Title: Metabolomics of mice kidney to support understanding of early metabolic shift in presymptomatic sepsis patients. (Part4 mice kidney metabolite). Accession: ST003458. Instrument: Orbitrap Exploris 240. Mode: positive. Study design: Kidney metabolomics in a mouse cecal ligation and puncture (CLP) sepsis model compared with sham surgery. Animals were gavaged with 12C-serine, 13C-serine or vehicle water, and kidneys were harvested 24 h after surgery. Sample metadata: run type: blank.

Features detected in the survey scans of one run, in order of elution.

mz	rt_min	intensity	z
401.238	6.35	5.2e4	-
112.112	6.35	5.0e4	-
255.111	6.35	4.1e4	-
98.060	6.35	3.0e4	-
180.102	6.35	2.8e4	-
172.133	6.36	1.8e5	-
225.110	6.36	1.5e5	-
158.096	6.36	9.7e4	-
342.170	6.36	4.3e4	-
140.107	6.36	3.9e4	-
163.123	6.36	2.6e4	-
114.066	6.37	1.4e5	-
287.081	6.37	9.1e4	-
163.039	6.37	2.7e4	-
253.165	6.38	4.4e5	1
188.152	6.38	4.2e5	-
416.213	6.38	2.7e5	-
128.131	6.38	1.0e5	-
118.943	6.38	3.0e4	-
102.091	6.40	1.4e5	-
283.213	6.40	1.1e5	-
181.086	6.40	5.2e4	-
216.123	6.40	3.7e4	-
197.128	6.41	6.3e4	-
246.206	6.41	5.1e4	-
278.233	6.42	1.4e5	-
537.203	6.42	1.2e5	-
211.144	6.42	8.5e4	-
237.133	6.42	4.8e4	-
448.275	6.42	3.5e4	-
298.186	6.42	3.4e4	-
182.118	6.42	2.8e4	-
207.099	6.43	8.1e4	-
374.239	6.44	1.8e5	-
279.134	6.44	1.7e5	1
159.113	6.44	4.4e4	-
462.291	6.46	1.1e5	-
179.128	6.46	7.3e4	-
292.176	6.46	6.5e4	-
156.102	6.47	2.3e5	-
